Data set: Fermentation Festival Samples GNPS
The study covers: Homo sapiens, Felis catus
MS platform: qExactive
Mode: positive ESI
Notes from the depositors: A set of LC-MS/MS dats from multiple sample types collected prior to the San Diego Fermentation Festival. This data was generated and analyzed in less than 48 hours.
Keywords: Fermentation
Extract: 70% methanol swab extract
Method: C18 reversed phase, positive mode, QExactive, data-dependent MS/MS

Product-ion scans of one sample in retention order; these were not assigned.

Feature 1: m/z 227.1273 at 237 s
-----
107.0857[123]
109.1014[109]
111.0808[35]
123.0802[32]
125.0961[538]
135.0804[74]
143.1064[23]
151.1115[162]
153.0907[57]
171.1013[96]
189.1119[333]
209.1175[34]
209.1530[56]
227.1273[999]
-----

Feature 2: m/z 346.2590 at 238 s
-----
109.1012[130]
111.0806[111]
123.0803[166]
125.0960[264]
139.1116[143]
141.0909[178]
157.1216[162]
163.1114[220]
175.1112[149]
189.1123[188]
193.1221[767]
211.1326[999]
275.2002[262]
293.2103[878]
-----

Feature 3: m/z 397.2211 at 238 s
-----
107.0858[193]
109.1014[120]
117.0700[41]
125.0961[999]
135.0803[142]
143.1066[74]
153.0909[191]
171.1013[281]
189.1119[908]
209.1171[46]
227.1275[874]
245.1380[244]
379.2079[37]
397.2196[330]
-----

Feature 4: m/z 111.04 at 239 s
-----
111.0443[198]
111.0807[999]
-----

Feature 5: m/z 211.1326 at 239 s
-----
105.0702[285]
111.0444[146]
111.0807[193]
119.0856[350]
121.1012[142]
129.0699[200]
131.0854[269]
133.1012[270]
147.1166[363]
149.0960[167]
157.1010[447]
175.1116[429]
193.1221[999]
211.1326[456]
-----

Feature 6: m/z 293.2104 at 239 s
-----
107.0858[112]
109.1014[98]
119.0856[95]
145.1010[84]
149.0960[145]
151.1116[444]
153.0911[76]
159.1167[80]
163.1115[230]
165.1272[113]
177.1274[100]
223.1326[191]
275.2000[202]
293.2104[999]
-----

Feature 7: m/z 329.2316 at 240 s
-----
109.1015[410]
121.1013[239]
125.0962[312]
139.1116[582]
151.1116[305]
155.1063[232]
157.1222[455]
163.1116[259]
173.1173[241]
193.1221[400]
195.1378[157]
211.1323[307]
275.2002[297]
293.2105[999]
-----

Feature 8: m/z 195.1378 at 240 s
-----
105.0701[215]
107.0858[666]
109.1013[169]
117.0700[314]
121.0647[267]
121.1013[436]
131.0855[380]
133.1010[582]
135.0804[180]
135.1167[802]
149.1323[841]
159.1166[643]
177.1273[450]
195.1376[999]
-----

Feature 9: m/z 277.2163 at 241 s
-----
105.0702[198]
107.0858[474]
109.1014[281]
119.0855[243]
121.1014[508]
131.0856[144]
133.1012[327]
135.1167[579]
147.1164[280]
149.1323[401]
161.0961[158]
175.1481[163]
259.2036[158]
277.2157[999]
-----

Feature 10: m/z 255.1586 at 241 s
-----
107.0857[39]
109.1014[159]
125.0961[58]
135.0801[43]
137.0957[66]
139.0752[119]
149.1322[94]
151.1115[36]
151.1479[122]
167.1429[70]
175.1476[34]
191.1429[65]
193.1589[40]
195.1377[999]
-----

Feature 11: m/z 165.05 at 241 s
-----
100.9527[27]
107.0858[21]
109.1013[29]
116.9663[50]
118.9631[101]
119.0854[34]
121.0285[999]
121.1012[28]
123.0806[31]
137.0959[28]
139.9817[43]
141.9782[691]
147.0806[28]
147.1169[41]
-----

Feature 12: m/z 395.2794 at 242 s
-----
107.0857[386]
109.1015[273]
125.0961[999]
127.1117[676]
147.1170[327]
155.1067[494]
165.1273[477]
189.1271[444]
191.1433[291]
193.1588[356]
207.1378[279]
209.1534[361]
221.1538[270]
359.2575[272]
-----

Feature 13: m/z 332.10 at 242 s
-----
105.0337[33]
121.0286[109]
122.0037[21]
122.0316[47]
140.0139[819]
149.0596[168]
150.0628[140]
165.0543[192]
166.0578[203]
177.0285[999]
291.0702[26]
314.2690[28]
332.1048[155]
-----

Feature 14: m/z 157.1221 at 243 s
-----
101.0601[63]
111.0805[75]
111.1170[106]
115.0757[23]
115.9644[54]
121.1012[443]
129.0699[73]
139.0752[71]
139.1116[999]
157.1221[864]
-----

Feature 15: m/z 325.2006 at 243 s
-----
107.0857[358]
109.1016[332]
123.0802[314]
125.0965[312]
153.0910[406]
161.0958[314]
193.1219[306]
205.1220[369]
209.1173[304]
261.1839[382]
271.1682[352]
289.1794[999]
307.1891[685]
325.1979[830]
-----

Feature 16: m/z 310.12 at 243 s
-----
100.0219[336]
116.0166[293]
118.0322[385]
166.9561[999]
184.9665[24]
194.1252[20]
197.9980[26]
292.1981[23]
-----

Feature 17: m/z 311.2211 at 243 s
-----
107.0857[206]
109.1014[387]
119.0857[171]
125.0961[331]
133.1010[199]
137.0959[185]
139.1115[561]
151.1116[435]
155.1064[251]
163.1116[326]
177.1271[243]
195.1380[175]
275.2000[522]
293.2104[999]
-----

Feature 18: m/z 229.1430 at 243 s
-----
105.0703[104]
109.1014[255]
111.0806[162]
119.0858[138]
131.0855[78]
133.1011[115]
147.1167[218]
149.0956[79]
157.1010[190]
175.1115[300]
176.1516[82]
193.1221[999]
211.1326[727]
229.1406[195]
-----

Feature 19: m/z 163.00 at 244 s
-----
105.0337[162]
116.9663[232]
139.9820[999]
-----

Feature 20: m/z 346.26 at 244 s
-----
109.1013[164]
111.0805[140]
121.1011[204]
125.0959[314]
139.1118[249]
149.0961[155]
155.1066[188]
157.1223[227]
163.1113[223]
189.1118[151]
193.1225[441]
211.1324[602]
275.1992[324]
293.2104[999]
-----

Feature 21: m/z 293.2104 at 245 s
-----
107.0857[153]
109.1014[124]
119.0855[158]
133.1010[151]
145.1010[141]
147.1167[193]
149.0960[254]
151.1115[484]
153.0907[171]
163.1115[287]
177.1270[160]
223.1327[193]
275.2000[730]
293.2106[999]
-----

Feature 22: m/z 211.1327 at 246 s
-----
105.0337[595]
105.0701[282]
107.0859[231]
109.1016[191]
113.0598[357]
119.0857[269]
125.0958[215]
133.1011[417]
147.1168[352]
149.0595[999]
157.1010[284]
175.1118[459]
193.1222[711]
211.1318[348]
-----

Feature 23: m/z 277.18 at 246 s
-----
105.0701[39]
107.0858[110]
109.1015[50]
119.0856[43]
121.1013[102]
133.1012[49]
135.1166[125]
145.1012[36]
147.1162[40]
149.1322[93]
213.1271[41]
259.1696[42]
259.2052[38]
277.1772[999]
-----

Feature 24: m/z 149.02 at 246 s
-----
105.0338[999]
107.0857[44]
121.0285[96]
121.1011[39]
131.0492[23]
149.0232[564]
-----

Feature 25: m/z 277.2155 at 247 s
-----
105.0703[267]
107.0857[734]
109.1014[249]
119.0856[266]
121.1013[595]
133.1009[276]
135.0804[258]
135.1167[662]
147.1164[266]
149.1324[471]
195.1166[207]
213.1269[254]
259.1696[196]
277.2149[999]
-----

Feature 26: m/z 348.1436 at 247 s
-----
105.0337[92]
109.1014[54]
121.0284[169]
149.0596[826]
155.1064[70]
165.0544[999]
173.1170[110]
-----

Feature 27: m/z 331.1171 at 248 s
-----
105.0337[119]
121.0284[345]
149.0595[747]
165.0544[999]
-----

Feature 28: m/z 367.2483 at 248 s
-----
107.0495[210]
107.0857[331]
109.1013[235]
119.0857[223]
121.1011[177]
125.0961[247]
133.1010[244]
147.1166[257]
149.0960[390]
163.1116[206]
177.1269[180]
191.1427[206]
275.1998[999]
349.2011[305]
-----

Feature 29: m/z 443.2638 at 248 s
-----
107.0859[153]
109.1019[49]
121.1012[60]
125.0960[266]
133.1010[41]
135.1166[188]
145.1008[113]
163.1115[457]
181.1220[132]
209.1169[51]
217.1432[542]
227.1275[999]
283.1546[119]
425.2538[42]
-----

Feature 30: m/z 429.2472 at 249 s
-----
107.0858[228]
111.1171[84]
121.1012[616]
125.0961[999]
135.0804[102]
139.1116[885]
149.0959[99]
153.0906[123]
171.1014[177]
185.1170[102]
189.1118[546]
203.1275[571]
227.1275[304]
241.1426[241]
-----

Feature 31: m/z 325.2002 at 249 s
-----
107.0857[417]
109.1013[403]
121.1012[361]
123.0804[428]
125.0960[375]
137.0960[350]
153.0909[398]
155.1066[377]
163.1118[384]
191.1062[468]
261.1839[362]
289.1795[999]
307.1895[687]
325.1981[925]
-----

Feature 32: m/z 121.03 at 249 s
-----
103.0544[13]
105.0704[67]
111.0443[194]
115.9702[44]
121.0285[999]
-----

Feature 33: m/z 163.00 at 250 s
-----
105.0337[110]
116.9663[236]
139.9820[999]
-----

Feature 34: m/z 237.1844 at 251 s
-----
105.0702[122]
107.0857[187]
109.0650[223]
109.1014[153]
121.1014[88]
123.1169[125]
125.0960[130]
127.1118[774]
133.1011[453]
139.1117[78]
143.1064[114]
145.1010[244]
151.1116[999]
155.1065[221]
-----

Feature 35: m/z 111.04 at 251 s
-----
106.5229[999]
-----

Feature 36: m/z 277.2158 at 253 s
-----
105.0702[132]
107.0858[351]
109.1014[200]
119.0855[188]
121.1012[367]
133.1012[217]
135.1167[508]
137.0595[186]
137.0959[132]
147.1165[208]
149.1323[371]
161.1322[147]
259.2049[170]
277.2160[999]
-----

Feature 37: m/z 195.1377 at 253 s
-----
101.0600[274]
105.0701[240]
107.0858[861]
121.0648[252]
121.1014[598]
131.0854[350]
133.1012[483]
135.1168[999]
149.1326[719]
151.1122[316]
159.1166[720]
177.1267[376]
177.1639[498]
195.1373[899]
-----

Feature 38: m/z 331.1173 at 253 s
-----
105.0337[181]
121.0285[184]
149.0596[978]
165.0545[999]
277.2155[23]
-----

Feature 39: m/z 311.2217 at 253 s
-----
107.0858[276]
109.1014[200]
121.1012[211]
125.0962[400]
133.1012[247]
135.1167[172]
141.0910[181]
149.0960[362]
159.1166[181]
163.1117[186]
177.1274[238]
257.1896[220]
275.2002[999]
293.2102[421]
-----

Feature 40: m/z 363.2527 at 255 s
-----
105.0706[75]
107.0859[124]
109.1014[96]
121.1011[79]
125.0961[87]
133.1011[258]
145.1003[166]
149.0230[999]
149.0956[77]
167.0698[82]
188.0270[71]
209.1171[95]
345.2415[82]
363.2514[473]
-----

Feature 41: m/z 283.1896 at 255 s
-----
105.0704[165]
107.0858[933]
109.1014[191]
121.1016[279]
125.0961[999]
135.1166[261]
139.0753[137]
139.1115[157]
151.1118[150]
163.1114[262]
167.1062[146]
219.1744[139]
247.1689[206]
265.1797[249]
-----

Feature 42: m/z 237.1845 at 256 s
-----
105.0701[123]
107.0857[201]
109.0650[220]
109.1013[166]
121.1014[106]
123.1169[180]
125.0962[115]
127.1118[736]
133.1012[416]
143.1066[133]
145.1012[235]
151.1116[999]
155.1064[227]
159.1168[88]
-----

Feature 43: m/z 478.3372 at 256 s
-----
102.0550[59]
104.0707[54]
127.0390[30]
188.0917[35]
206.1021[111]
224.1124[79]
262.2523[30]
280.2630[309]
298.2735[308]
316.2841[999]
340.2833[34]
358.2939[54]
460.3239[26]
478.3412[45]
-----

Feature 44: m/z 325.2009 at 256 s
-----
107.0857[272]
109.1013[257]
123.0804[411]
125.0961[373]
137.0959[679]
165.0906[263]
191.1063[469]
205.1222[559]
209.1166[484]
261.1838[456]
271.1693[296]
289.1794[999]
307.1897[437]
325.1973[330]
-----

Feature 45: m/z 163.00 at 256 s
-----
105.0337[152]
116.9663[262]
139.9820[999]
-----

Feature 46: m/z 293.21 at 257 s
-----
107.0858[211]
119.0856[203]
121.1013[177]
123.0807[187]
125.0960[166]
133.1011[178]
137.0958[192]
145.1011[180]
147.1171[160]
149.0960[350]
151.1116[382]
163.1113[204]
275.2000[684]
293.2106[999]
-----

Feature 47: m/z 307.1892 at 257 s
-----
107.0858[174]
109.1014[151]
123.0804[119]
125.0962[132]
135.0803[144]
163.0752[463]
171.1013[124]
191.1064[698]
205.1220[999]
243.1736[207]
261.1845[224]
271.1687[182]
289.1793[716]
307.1874[493]
-----

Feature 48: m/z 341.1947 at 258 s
-----
107.0495[193]
107.0858[215]
109.1015[107]
119.0855[196]
121.1010[96]
123.0806[101]
125.0962[295]
133.1010[97]
147.1167[162]
149.0953[143]
151.1114[105]
153.0910[212]
207.1380[102]
341.1934[999]
-----

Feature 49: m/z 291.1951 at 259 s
-----
107.0857[180]
119.0856[136]
121.1011[276]
133.1013[132]
135.1165[170]
137.0959[145]
149.0959[164]
163.1117[138]
175.1114[129]
193.1221[175]
245.1897[350]
255.1733[135]
273.1849[451]
291.1949[999]
-----

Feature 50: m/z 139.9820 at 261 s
-----
116.9663[999]
139.9820[678]
-----

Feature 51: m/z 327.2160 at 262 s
-----
107.0858[241]
109.1014[207]
121.1013[453]
133.1011[223]
135.1168[325]
137.0960[222]
147.1166[259]
193.1219[187]
227.1789[214]
245.1896[348]
255.1742[214]
263.2002[497]
273.1845[672]
291.1950[999]
-----

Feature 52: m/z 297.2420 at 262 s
-----
107.0857[432]
109.1014[999]
121.1012[761]
123.1168[605]
133.1011[290]
135.1167[680]
137.1323[334]
147.1166[315]
149.1322[352]
161.1321[294]
173.1322[346]
261.1845[317]
261.2206[418]
279.2309[814]
-----

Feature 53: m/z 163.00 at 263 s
-----
105.0338[214]
116.9663[250]
139.9820[999]
-----

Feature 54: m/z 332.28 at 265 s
-----
107.0857[252]
109.1013[543]
113.0962[563]
121.1012[273]
123.1168[221]
125.0961[210]
133.1009[310]
135.1167[368]
139.1116[173]
149.1322[225]
153.1273[180]
173.1171[178]
261.2209[270]
279.2310[999]
-----

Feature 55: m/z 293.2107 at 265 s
-----
105.0702[337]
107.0494[500]
107.0858[487]
109.1014[292]
119.0855[377]
125.0961[391]
133.1011[359]
137.0961[261]
147.1167[382]
149.0959[994]
151.1117[288]
163.1115[363]
275.2000[999]
293.2102[332]
-----

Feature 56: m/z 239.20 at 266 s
-----
105.0337[214]
107.0858[116]
109.1014[480]
119.0854[148]
121.1012[137]
123.0805[200]
123.1167[218]
133.1012[200]
137.1324[121]
147.1168[150]
163.0752[166]
203.1792[277]
211.2054[999]
221.1896[111]
-----

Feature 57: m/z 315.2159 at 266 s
-----
107.0857[343]
109.1014[597]
113.0961[315]
121.1012[999]
123.1171[347]
125.0961[343]
135.1168[382]
139.1114[484]
149.0599[441]
149.1323[289]
205.1944[402]
233.1897[630]
251.2000[482]
279.1948[401]
-----

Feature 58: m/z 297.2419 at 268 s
-----
107.0857[599]
109.1014[787]
111.0807[270]
121.1013[927]
123.1168[326]
127.1117[576]
135.1167[999]
137.1323[248]
149.1323[721]
163.1113[278]
233.2259[427]
243.2102[355]
261.2207[563]
279.2314[514]
-----

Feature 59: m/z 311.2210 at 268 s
-----
109.1014[594]
111.0806[403]
121.1012[441]
127.1117[379]
133.1010[689]
135.1167[439]
155.1065[437]
159.1165[422]
163.1114[405]
177.1273[344]
209.1168[347]
257.1892[408]
275.1999[999]
293.2104[634]
-----

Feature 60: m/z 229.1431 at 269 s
-----
109.1014[999]
111.0805[38]
113.0599[101]
119.0855[89]
123.1167[28]
137.0959[75]
155.1064[121]
165.1637[72]
173.1172[209]
175.1475[35]
193.1582[25]
229.1425[375]
-----
